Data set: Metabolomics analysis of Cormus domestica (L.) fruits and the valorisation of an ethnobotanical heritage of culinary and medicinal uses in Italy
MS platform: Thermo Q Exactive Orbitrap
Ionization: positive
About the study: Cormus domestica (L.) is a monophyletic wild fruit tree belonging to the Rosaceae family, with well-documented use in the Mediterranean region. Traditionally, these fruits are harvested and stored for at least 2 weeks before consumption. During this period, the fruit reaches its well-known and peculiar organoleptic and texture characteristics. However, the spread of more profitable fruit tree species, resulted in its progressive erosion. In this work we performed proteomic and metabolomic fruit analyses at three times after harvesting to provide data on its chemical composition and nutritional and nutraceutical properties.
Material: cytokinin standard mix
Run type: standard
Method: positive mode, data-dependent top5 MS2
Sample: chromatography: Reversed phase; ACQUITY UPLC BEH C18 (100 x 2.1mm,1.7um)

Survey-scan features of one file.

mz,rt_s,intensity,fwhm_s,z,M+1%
90.055,147,1.0e5,17,-,-
180.034,148,1.0e5,7,-,-
183.062,150,1.2e5,5,-,-
141.071,150,1.0e5,15,-,-
160.097,151,1.3e5,20,-,-
120.102,151,1.3e5,37,-,-
102.009,151,1.2e5,8,-,-
195.113,151,1.1e5,5,-,-
157.097,151,1.0e5,16,-,-
167.118,151,9.1e4,6,-,-
143.034,151,1.1e6,7,-,-
126.987,151,8.3e4,6,-,-
124.097,152,3.8e5,192,-,-
179.126,152,1.4e5,33,-,-
201.148,152,1.0e5,4,-,-
113.071,152,9.6e4,17,-,-
210.112,153,1.4e5,70,-,-
231.084,153,1.3e5,30,-,-
285.000,153,1.1e5,11,-,-
120.044,153,1.0e5,7,-,-
157.049,154,1.6e5,24,-,-
174.076,154,1.2e5,34,-,-
142.991,155,1.2e5,40,-,-
145.026,156,1.4e5,50,-,-
146.117,156,1.2e5,30,-,-
152.128,157,2.7e5,167,-,-
179.992,157,1.7e5,182,-,-
181.122,157,9.6e4,16,-,-
178.123,158,1.0e6,211,-,-
224.128,158,2.0e5,298,-,-
73.028,158,1.1e5,9,-,-
130.123,159,1.2e5,16,-,-
249.046,159,1.0e5,5,-,-
138.991,159,8.8e4,7,-,-
120.044,160,1.1e5,14,-,-
79.021,160,9.4e4,7,-,-
143.034,160,9.4e5,8,-,-
127.035,160,1.1e5,6,-,-
261.977,160,9.8e4,6,-,-
160.097,161,1.5e5,21,-,-
186.012,161,1.2e5,17,-,-
231.047,161,1.1e5,18,-,-
139.039,162,3.3e5,6,-,-
130.924,162,1.1e5,10,-,-
124.076,163,1.1e5,5,-,-
165.988,163,1.0e5,7,-,-
154.086,163,1.0e5,6,-,-
154.050,163,1.0e5,10,-,-
220.119,164,2.5e5,7,-,-
142.086,164,1.7e5,156,-,-
145.086,164,9.8e4,9,-,-
143.034,165,9.5e5,5,-,-
192.976,165,1.1e5,16,-,-
127.075,166,4.0e5,69,-,-
90.055,166,1.0e5,13,-,-
125.986,167,9.6e5,9,-,-
98.961,167,1.9e5,7,-,-
151.061,168,1.2e6,7,-,-
156.042,168,6.9e5,139,-,-
99.969,168,1.4e5,44,-,-
239.161,168,1.2e5,49,-,-
142.939,168,1.2e5,24,-,-
136.000,168,1.1e5,4,-,-
285.000,168,9.9e4,10,-,-
143.034,169,9.5e5,3,-,-
171.065,169,1.3e5,7,-,-
124.076,169,1.0e5,7,-,-
117.102,169,9.7e4,8,-,-
217.104,169,9.3e5,69,-,-
195.026,169,1.7e5,100,-,-
133.065,169,1.2e5,39,-,-
191.104,170,6.5e5,5,-,-
240.180,170,3.5e5,32,-,-
139.039,170,3.4e5,8,-,-
157.050,170,1.5e5,10,-,-
133.959,170,1.1e5,9,-,-
183.026,171,1.4e5,89,-,-
232.154,171,1.3e5,16,-,-
146.117,171,1.2e5,9,-,-
134.039,171,1.1e5,7,-,-
106.086,172,1.1e5,8,-,-
143.034,173,9.6e5,8,-,-
157.049,173,2.1e5,4,-,-
154.050,173,1.2e5,6,-,-
127.035,173,1.2e5,10,-,-
180.102,174,2.0e5,22,-,-
197.078,174,1.4e5,20,-,-
141.921,174,1.3e5,20,-,-
208.133,174,2.8e5,46,-,-
125.986,175,9.3e5,8,-,-
139.039,175,3.3e5,8,-,-
211.094,175,1.4e5,23,-,-
103.006,175,1.3e5,27,-,-
149.023,176,4.0e5,21,-,-
167.071,176,1.3e5,10,-,-
133.962,176,1.2e5,9,-,-
171.989,176,1.1e5,7,-,-
88.084,176,8.9e4,3,-,-
180.979,177,1.6e5,34,-,-
187.094,177,1.2e5,7,-,-
